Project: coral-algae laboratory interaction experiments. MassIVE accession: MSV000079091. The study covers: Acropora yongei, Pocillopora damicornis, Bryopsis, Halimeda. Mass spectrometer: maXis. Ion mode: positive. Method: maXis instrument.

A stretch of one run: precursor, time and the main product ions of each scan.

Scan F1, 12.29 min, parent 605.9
{111.9, 19}
{130.0, 49}
{130.0, 23}
{135.0, 21}
{159.0, 45}
{159.0, 18}
{188.2, 20}
{198.0, 23}
{206.0, 26}
{227.0, 100}
{228.0, 26}
{232.7, 18}
{251.1, 26}
{262.0, 26}
{266.0, 64}
{269.0, 18}
{269.3, 18}
{283.3, 17}
{284.3, 18}
{295.0, 27}
{326.0, 18}
{352.9, 18}
{353.8, 20}
{382.4, 23}
{400.2, 20}
{402.0, 19}
{427.2, 32}
{431.2, 19}
{437.3, 18}
{476.4, 18}
{507.3, 22}
{517.4, 24}
{549.3, 18}
{557.5, 19}
{557.9, 18}
{603.5, 20}

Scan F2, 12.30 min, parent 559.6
{151.0, 20}
{159.0, 54}
{177.1, 19}
{198.1, 13}
{216.9, 35}
{218.9, 26}
{221.2, 17}
{227.0, 49}
{229.6, 16}
{230.9, 17}
{237.1, 17}
{240.9, 29}
{275.2, 21}
{279.2, 18}
{288.0, 13}
{298.9, 17}
{308.9, 18}
{312.9, 16}
{313.0, 18}
{330.9, 17}
{330.9, 14}
{331.3, 15}
{352.9, 13}
{370.9, 17}
{393.2, 17}
{398.9, 16}
{428.4, 14}
{433.3, 20}
{445.4, 15}
{473.4, 13}
{513.4, 13}
{515.3, 19}
{523.3, 17}
{557.4, 15}
{559.4, 20}
{559.5, 100}

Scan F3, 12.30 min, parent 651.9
{116.6, 33}
{159.0, 27}
{175.1, 57}
{221.1, 26}
{222.0, 27}
{227.0, 100}
{228.0, 26}
{242.9, 34}
{243.9, 26}
{244.0, 26}
{248.2, 36}
{255.2, 26}
{259.9, 30}
{264.3, 32}
{266.0, 30}
{271.0, 31}
{282.9, 33}
{295.2, 29}
{298.0, 31}
{310.0, 35}
{331.2, 30}
{381.9, 36}
{385.2, 31}
{398.9, 51}
{399.9, 29}
{444.2, 29}
{466.9, 30}
{477.4, 29}
{482.8, 29}
{488.8, 29}
{572.8, 28}
{584.4, 37}
{638.8, 27}
{648.4, 31}
{649.4, 28}
{650.4, 39}

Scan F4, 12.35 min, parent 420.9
{46.9, 32}
{122.1, 29}
{149.1, 36}
{159.0, 40}
{162.9, 29}
{191.0, 40}
{216.9, 29}
{221.1, 35}
{221.1, 35}
{222.9, 27}
{227.0, 32}
{227.6, 29}
{235.1, 30}
{242.2, 30}
{247.1, 49}
{266.0, 34}
{272.8, 47}
{312.9, 29}
{321.2, 34}
{330.9, 34}
{333.6, 45}
{342.8, 32}
{361.2, 34}
{362.2, 32}
{378.5, 34}
{401.2, 31}
{418.2, 28}
{418.2, 30}
{418.4, 28}
{419.2, 37}
{419.3, 100}
{419.3, 39}
{419.3, 65}
{421.1, 35}
{421.2, 76}
{421.3, 39}

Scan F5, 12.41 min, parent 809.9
{148.1, 26}
{150.1, 30}
{159.0, 24}
{160.0, 24}
{184.1, 21}
{223.0, 23}
{226.9, 100}
{227.9, 32}
{266.0, 34}
{266.0, 20}
{333.9, 20}
{349.3, 21}
{362.9, 20}
{364.0, 19}
{367.2, 29}
{381.1, 29}
{401.9, 38}
{402.9, 30}
{412.9, 25}
{429.2, 26}
{430.9, 27}
{469.9, 18}
{498.9, 21}
{509.0, 20}
{534.9, 18}
{537.9, 24}
{538.9, 30}
{566.9, 24}
{587.8, 29}
{652.3, 23}
{660.8, 25}
{683.7, 20}
{807.5, 34}
{807.6, 23}
{807.8, 23}
{809.9, 40}

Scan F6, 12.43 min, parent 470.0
{78.4, 20}
{116.0, 17}
{130.0, 30}
{130.8, 5}
{133.0, 14}
{158.2, 15}
{159.0, 26}
{171.0, 9}
{172.1, 100}
{173.0, 16}
{198.0, 17}
{222.9, 16}
{224.9, 11}
{266.0, 24}
{269.9, 15}
{270.2, 16}
{279.0, 19}
{295.0, 11}
{312.9, 14}
{313.9, 11}
{330.9, 13}
{340.1, 11}
{341.2, 5}
{344.2, 17}
{346.8, 14}
{380.9, 17}
{388.0, 16}
{410.3, 24}
{420.9, 21}
{444.8, 16}
{467.3, 21}
{467.4, 22}
{467.5, 27}
{467.6, 13}
{467.6, 25}
{467.7, 4}

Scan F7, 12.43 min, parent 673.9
{55.2, 35}
{130.0, 47}
{130.5, 38}
{136.0, 39}
{146.6, 33}
{148.0, 41}
{149.1, 31}
{159.0, 34}
{198.0, 59}
{207.1, 36}
{223.1, 50}
{227.0, 100}
{266.0, 33}
{266.0, 35}
{271.0, 39}
{286.3, 29}
{294.9, 40}
{298.9, 31}
{307.2, 37}
{312.3, 38}
{336.9, 29}
{362.9, 47}
{363.0, 40}
{373.6, 29}
{381.3, 40}
{399.2, 34}
{401.9, 37}
{405.5, 31}
{507.2, 36}
{537.8, 48}
{555.2, 41}
{555.8, 40}
{605.4, 31}
{670.6, 38}
{671.6, 40}
{673.6, 34}

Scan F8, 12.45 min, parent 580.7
{92.0, 26}
{123.0, 18}
{159.0, 19}
{227.0, 17}
{227.0, 38}
{240.3, 20}
{242.9, 42}
{243.9, 21}
{247.2, 21}
{254.3, 89}
{267.8, 20}
{282.3, 100}
{283.3, 38}
{286.3, 17}
{307.2, 21}
{308.9, 17}
{308.9, 19}
{330.9, 26}
{338.4, 18}
{377.4, 20}
{409.3, 17}
{409.5, 17}
{412.8, 17}
{450.8, 17}
{459.8, 20}
{492.6, 47}
{493.6, 25}
{495.6, 17}
{503.3, 17}
{506.2, 19}
{510.6, 34}
{512.3, 18}
{524.6, 28}
{535.3, 18}
{578.4, 20}
{580.5, 33}

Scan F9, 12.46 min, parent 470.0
{78.9, 27}
{105.4, 21}
{114.1, 29}
{116.1, 26}
{130.0, 45}
{131.0, 31}
{132.0, 29}
{135.2, 24}
{159.0, 100}
{170.5, 27}
{171.9, 26}
{172.1, 71}
{173.3, 8}
{174.1, 21}
{198.0, 19}
{214.2, 21}
{220.2, 22}
{227.0, 33}
{232.0, 22}
{235.1, 26}
{268.1, 22}
{286.0, 18}
{312.9, 21}
{316.1, 21}
{327.1, 28}
{330.9, 15}
{331.0, 6}
{331.3, 16}
{332.9, 16}
{393.2, 30}
{405.2, 27}
{420.9, 18}
{464.5, 31}
{467.2, 21}
{467.3, 19}
{467.5, 79}

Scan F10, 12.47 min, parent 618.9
{74.2, 62}
{130.0, 42}
{159.0, 100}
{207.1, 64}
{227.0, 45}
{266.0, 64}
{267.0, 51}
{269.1, 41}
{271.0, 44}
{293.2, 47}
{303.9, 35}
{349.0, 42}
{363.3, 44}
{367.9, 44}
{398.9, 36}
{402.6, 53}
{419.0, 42}
{434.9, 40}
{455.1, 59}
{460.3, 33}
{472.9, 41}
{479.9, 53}
{483.4, 39}
{483.9, 44}
{491.3, 38}
{497.3, 33}
{501.4, 38}
{540.7, 47}
{541.0, 36}
{554.4, 48}
{577.4, 41}
{598.8, 48}
{599.6, 49}
{615.6, 36}
{615.9, 47}
{616.4, 58}

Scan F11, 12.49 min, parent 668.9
{227.0, 100}
{227.0, 23}
{242.9, 23}
{248.1, 28}
{266.0, 29}
{268.5, 27}
{271.0, 23}
{272.2, 23}
{294.9, 25}
{308.2, 23}
{333.9, 21}
{350.9, 25}
{362.9, 30}
{362.9, 23}
{369.1, 31}
{396.2, 25}
{396.9, 24}
{401.9, 26}
{448.8, 22}
{461.2, 25}
{469.9, 26}
{498.9, 30}
{499.0, 32}
{505.9, 27}
{508.6, 34}
{523.8, 34}
{552.9, 23}
{602.9, 26}
{634.9, 33}
{661.0, 22}
{665.4, 22}
{665.6, 28}
{666.3, 25}
{667.4, 45}
{668.6, 32}
{668.7, 25}

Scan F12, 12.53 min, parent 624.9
{91.0, 31}
{108.3, 34}
{109.5, 20}
{159.0, 49}
{195.2, 35}
{216.9, 32}
{218.9, 29}
{226.9, 32}
{226.9, 100}
{228.1, 30}
{256.3, 31}
{260.9, 44}
{271.0, 26}
{271.0, 31}
{298.9, 32}
{339.3, 24}
{340.3, 23}
{345.2, 39}
{349.9, 21}
{353.1, 24}
{357.2, 21}
{362.9, 23}
{408.4, 21}
{417.1, 26}
{434.9, 31}
{441.1, 29}
{524.9, 25}
{559.5, 22}
{568.8, 28}
{571.8, 29}
{621.4, 25}
{621.4, 23}
{622.4, 24}
{622.5, 26}
{624.5, 23}
{624.6, 36}

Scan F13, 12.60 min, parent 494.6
{54.6, 4}
{67.8, 5}
{99.2, 5}
{137.1, 5}
{159.0, 20}
{198.2, 5}
{207.1, 6}
{227.0, 17}
{227.0, 6}
{256.3, 6}
{270.3, 6}
{271.3, 6}
{271.9, 5}
{272.0, 5}
{295.0, 6}
{314.9, 5}
{321.4, 5}
{357.1, 5}
{376.4, 4}
{382.1, 4}
{404.9, 8}
{413.3, 6}
{421.3, 5}
{427.2, 5}
{427.3, 5}
{430.3, 5}
{455.2, 4}
{468.0, 7}
{490.6, 4}
{491.3, 5}
{491.4, 6}
{492.3, 5}
{492.4, 6}
{494.6, 100}
{494.7, 7}
{494.9, 5}

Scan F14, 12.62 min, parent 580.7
{133.0, 23}
{159.0, 67}
{189.0, 23}
{204.6, 25}
{227.0, 57}
{228.2, 26}
{242.9, 33}
{254.3, 100}
{255.3, 29}
{256.2, 22}
{262.9, 20}
{263.5, 20}
{266.0, 25}
{268.3, 31}
{282.3, 76}
{283.3, 43}
{284.3, 21}
{296.3, 23}
{296.4, 22}
{301.2, 26}
{312.9, 43}
{330.9, 38}
{407.9, 21}
{449.2, 20}
{489.3, 21}
{492.6, 53}
{493.6, 54}
{494.5, 20}
{510.6, 21}
{512.6, 26}
{524.5, 21}
{536.7, 21}
{540.5, 21}
{577.3, 21}
{578.7, 36}
{580.6, 47}

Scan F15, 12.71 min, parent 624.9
{56.6, 14}
{91.0, 16}
{97.4, 13}
{165.1, 14}
{182.0, 13}
{198.0, 13}
{216.9, 15}
{220.0, 18}
{221.1, 18}
{227.0, 100}
{227.0, 15}
{228.7, 12}
{237.1, 19}
{266.0, 20}
{271.0, 17}
{284.9, 18}
{344.8, 15}
{352.9, 16}
{361.2, 13}
{362.9, 12}
{364.0, 13}
{366.9, 13}
{398.9, 15}
{421.1, 12}
{421.2, 15}
{455.1, 13}
{478.3, 13}
{500.5, 16}
{527.8, 14}
{557.3, 15}
{557.8, 13}
{567.3, 12}
{621.4, 20}
{621.6, 15}
{623.3, 17}
{624.5, 15}

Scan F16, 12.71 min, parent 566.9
{47.9, 5}
{59.3, 5}
{77.2, 4}
{101.0, 4}
{112.3, 4}
{117.7, 5}
{138.0, 4}
{141.0, 5}
{142.4, 4}
{146.9, 4}
{159.0, 37}
{200.0, 5}
{212.7, 4}
{215.6, 5}
{226.6, 4}
{227.0, 100}
{228.0, 14}
{228.0, 4}
{229.0, 9}
{240.9, 6}
{267.5, 4}
{268.3, 4}
{295.0, 4}
{303.6, 5}
{321.1, 4}
{360.2, 4}
{362.9, 5}
{380.9, 5}
{397.2, 4}
{445.5, 5}
{480.8, 4}
{510.6, 8}
{510.6, 4}
{565.3, 4}
{566.6, 4}
{567.3, 5}

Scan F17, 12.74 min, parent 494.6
{91.0, 8}
{121.9, 7}
{128.1, 7}
{151.7, 6}
{159.0, 20}
{159.0, 10}
{161.2, 3}
{172.1, 5}
{183.1, 8}
{195.2, 5}
{197.1, 5}
{212.1, 6}
{217.1, 6}
{227.0, 6}
{260.9, 5}
{268.3, 4}
{289.0, 7}
{313.9, 4}
{321.2, 7}
{352.1, 6}
{352.4, 5}
{357.1, 6}
{361.2, 7}
{363.3, 4}
{375.0, 6}
{380.9, 7}
{404.8, 5}
{426.2, 5}
{427.4, 6}
{446.1, 3}
{483.5, 8}
{491.7, 4}
{492.5, 5}
{494.6, 100}
{494.7, 6}
{494.8, 4}

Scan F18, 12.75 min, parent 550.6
{50.6, 42}
{57.6, 38}
{59.1, 77}
{133.1, 70}
{196.1, 50}
{218.9, 45}
{220.1, 61}
{226.9, 61}
{256.3, 72}
{261.0, 65}
{266.0, 43}
{267.0, 54}
{276.9, 66}
{281.9, 43}
{295.2, 65}
{298.9, 61}
{313.2, 55}
{366.9, 51}
{367.9, 41}
{401.9, 62}
{405.9, 55}
{413.3, 46}
{417.0, 49}
{481.3, 43}
{485.1, 42}
{491.9, 47}
{518.9, 53}
{547.3, 46}
{547.4, 50}
{548.3, 53}
{548.4, 39}
{548.6, 41}
{550.3, 39}
{550.6, 47}
{550.6, 100}
{550.8, 39}

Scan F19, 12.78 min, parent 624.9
{102.5, 36}
{130.0, 26}
{133.0, 36}
{158.8, 36}
{159.0, 42}
{172.1, 45}
{203.6, 25}
{213.1, 32}
{216.9, 72}
{217.9, 32}
{227.0, 100}
{242.4, 26}
{243.9, 27}
{249.1, 24}
{265.0, 43}
{274.1, 29}
{278.9, 26}
{298.9, 29}
{330.9, 26}
{341.3, 35}
{351.1, 29}
{352.9, 40}
{357.1, 25}
{398.9, 28}
{404.0, 27}
{425.1, 24}
{434.9, 34}
{587.2, 22}
{614.9, 29}
{621.3, 24}
{621.4, 26}
{621.5, 31}
{622.5, 29}
{622.6, 23}
{623.3, 31}
{624.6, 55}

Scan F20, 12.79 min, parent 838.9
{159.0, 12}
{182.0, 9}
{206.1, 8}
{227.0, 41}
{228.0, 13}
{229.0, 9}
{229.5, 9}
{242.9, 9}
{244.9, 9}
{294.9, 16}
{297.3, 11}
{298.9, 9}
{311.0, 10}
{362.9, 70}
{363.9, 10}
{366.9, 9}
{418.2, 9}
{430.9, 100}
{431.0, 10}
{431.9, 16}
{432.9, 9}
{454.2, 12}
{465.2, 9}
{498.9, 30}
{499.0, 10}
{502.9, 9}
{504.8, 9}
{566.9, 17}
{571.0, 14}
{712.3, 11}
{771.5, 9}
{778.0, 11}
{836.9, 11}
{836.9, 14}
{838.6, 12}
{838.9, 11}

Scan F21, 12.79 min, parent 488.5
{49.2, 47}
{141.0, 32}
{142.0, 26}
{151.1, 30}
{159.0, 100}
{185.0, 25}
{198.0, 31}
{216.9, 35}
{216.9, 27}
{227.0, 29}
{230.9, 32}
{240.9, 31}
{244.9, 43}
{276.9, 32}
{276.9, 27}
{291.2, 32}
{298.9, 23}
{312.9, 29}
{375.2, 20}
{382.2, 38}
{389.2, 32}
{389.3, 22}
{395.4, 20}
{397.2, 22}
{423.2, 33}
{432.3, 28}
{440.3, 24}
{444.4, 29}
{454.3, 14}
{468.3, 28}
{485.4, 36}
{486.4, 27}
{488.4, 38}
{488.5, 20}
{488.6, 17}
{488.8, 43}

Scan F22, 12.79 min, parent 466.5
{60.7, 4}
{91.1, 7}
{130.0, 19}
{159.0, 9}
{171.0, 8}
{172.1, 9}
{174.9, 7}
{209.1, 7}
{212.2, 8}
{214.2, 6}
{226.9, 15}
{228.2, 8}
{235.1, 6}
{242.3, 10}
{254.1, 7}
{256.2, 6}
{266.0, 4}
{271.2, 4}
{279.1, 8}
{287.2, 9}
{309.1, 8}
{312.3, 6}
{316.1, 7}
{385.2, 5}
{398.2, 4}
{399.9, 8}
{421.3, 6}
{434.2, 4}
{458.4, 9}
{463.3, 5}
{463.6, 4}
{463.8, 5}
{464.5, 5}
{464.6, 6}
{466.5, 100}

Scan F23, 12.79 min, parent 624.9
{100.4, 21}
{107.1, 21}
{146.0, 20}
{159.0, 38}
{190.0, 16}
{198.0, 21}
{215.0, 18}
{216.9, 37}
{217.1, 19}
{219.0, 17}
{219.5, 19}
{227.0, 100}
{228.0, 23}
{229.0, 27}
{243.9, 25}
{271.3, 23}
{286.9, 18}
{299.9, 18}
{311.3, 17}
{356.9, 17}
{366.9, 21}
{369.2, 18}
{453.1, 30}
{499.8, 23}
{520.6, 26}
{540.6, 17}
{569.3, 25}
{577.1, 18}
{587.8, 22}
{621.4, 17}
{622.4, 19}
{622.4, 20}
{622.4, 35}
{622.6, 20}
{623.4, 19}
{624.6, 23}

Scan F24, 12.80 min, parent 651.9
{82.5, 36}
{106.9, 31}
{136.4, 28}
{148.9, 26}
{159.0, 100}
{180.1, 28}
{198.0, 35}
{208.1, 31}
{219.2, 28}
{227.0, 63}
{227.9, 37}
{242.9, 55}
{243.9, 33}
{244.9, 34}
{247.1, 27}
{250.0, 52}
{252.9, 29}
{257.1, 34}
{287.1, 26}
{294.9, 29}
{310.9, 29}
{314.3, 27}
{324.3, 27}
{330.9, 38}
{331.9, 26}
{333.9, 36}
{347.2, 45}
{352.9, 40}
{366.9, 28}
{385.2, 28}
{430.9, 32}
{461.1, 30}
{572.7, 34}
{572.8, 29}
{620.4, 36}
{649.4, 33}

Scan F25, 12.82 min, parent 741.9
{109.1, 24}
{130.0, 22}
{159.0, 22}
{160.0, 17}
{198.0, 16}
{210.0, 24}
{216.0, 18}
{226.9, 100}
{266.0, 39}
{271.0, 18}
{271.0, 19}
{294.9, 18}
{303.2, 17}
{307.2, 18}
{331.2, 22}
{347.2, 19}
{353.2, 23}
{362.9, 18}
{381.3, 24}
{400.9, 19}
{401.7, 19}
{401.9, 27}
{402.0, 16}
{402.9, 36}
{430.9, 18}
{469.9, 22}
{470.9, 21}
{473.9, 18}
{489.9, 17}
{496.8, 22}
{512.4, 17}
{642.6, 20}
{700.3, 17}
{739.4, 17}
{739.6, 17}
{741.6, 21}

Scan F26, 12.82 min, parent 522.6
{86.4, 16}
{130.0, 17}
{135.1, 16}
{159.0, 15}
{169.0, 15}
{182.0, 19}
{216.1, 16}
{227.0, 11}
{230.9, 22}
{252.9, 13}
{254.2, 11}
{254.3, 15}
{272.3, 16}
{285.3, 23}
{303.0, 15}
{322.9, 12}
{362.2, 13}
{363.3, 17}
{382.6, 12}
{387.2, 16}
{410.2, 14}
{431.8, 11}
{443.7, 14}
{452.3, 14}
{459.9, 22}
{465.1, 14}
{465.3, 16}
{472.7, 19}
{482.8, 13}
{505.3, 17}
{519.3, 19}
{519.3, 13}
{520.4, 13}
{520.6, 100}
{520.6, 11}
{522.6, 38}

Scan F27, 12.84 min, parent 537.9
{107.0, 26}
{130.0, 26}
{130.2, 25}
{133.0, 28}
{160.4, 27}
{198.0, 25}
{200.7, 31}
{226.9, 22}
{238.0, 26}
{240.3, 35}
{244.9, 24}
{245.1, 26}
{246.6, 22}
{254.3, 100}
{254.3, 25}
{256.8, 26}
{266.0, 22}
{268.3, 25}
{271.3, 22}
{282.3, 87}
{282.3, 30}
{282.7, 21}
{283.3, 21}
{283.3, 23}
{296.3, 21}
{350.8, 25}
{358.3, 23}
{379.2, 22}
{481.8, 34}
{492.5, 45}
{493.6, 21}
{534.6, 34}
{535.3, 21}
{535.5, 45}
{535.6, 24}
{537.6, 21}

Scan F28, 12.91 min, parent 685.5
{91.0, 17}
{101.1, 17}
{130.0, 18}
{133.0, 20}
{140.9, 23}
{159.0, 19}
{177.0, 23}
{183.2, 20}
{227.0, 58}
{229.4, 17}
{230.9, 20}
{255.0, 23}
{264.9, 18}
{266.0, 16}
{281.0, 17}
{295.1, 22}
{298.9, 25}
{312.9, 20}
{313.2, 20}
{347.9, 18}
{349.2, 21}
{360.0, 19}
{362.9, 22}
{366.9, 25}
{389.2, 17}
{399.3, 19}
{415.0, 16}
{436.8, 19}
{459.2, 21}
{466.9, 19}
{480.2, 19}
{537.9, 22}
{674.8, 18}
{681.6, 19}
{685.4, 100}
{685.4, 86}

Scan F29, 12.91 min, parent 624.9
{117.5, 31}
{124.8, 30}
{126.1, 38}
{135.0, 34}
{157.8, 32}
{159.0, 42}
{172.1, 39}
{216.9, 100}
{219.9, 38}
{227.0, 76}
{228.0, 40}
{228.2, 26}
{243.0, 40}
{271.0, 28}
{282.3, 29}
{298.9, 38}
{303.1, 36}
{340.4, 31}
{351.1, 34}
{362.9, 38}
{367.2, 40}
{434.9, 35}
{464.5, 40}
{479.6, 32}
{479.8, 40}
{480.8, 26}
{520.6, 31}
{555.4, 30}
{563.8, 29}
{570.8, 29}
{570.9, 28}
{576.9, 26}
{621.4, 32}
{621.6, 28}
{622.6, 28}
{624.7, 35}

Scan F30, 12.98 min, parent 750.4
{135.0, 9}
{159.0, 13}
{226.9, 25}
{250.0, 10}
{254.3, 11}
{258.6, 11}
{266.0, 13}
{282.3, 13}
{299.0, 12}
{329.2, 11}
{343.1, 9}
{401.2, 11}
{406.9, 11}
{430.9, 11}
{456.3, 9}
{508.6, 10}
{553.4, 11}
{576.3, 11}
{581.2, 11}
{594.6, 14}
{653.6, 9}
{692.8, 11}
{709.4, 100}
{710.3, 9}
{710.4, 52}
{711.4, 48}
{711.5, 14}
{712.4, 30}
{713.4, 14}
{731.5, 9}
{746.4, 11}
{746.8, 25}
{747.0, 10}
{747.5, 9}
{747.9, 26}
{748.8, 19}
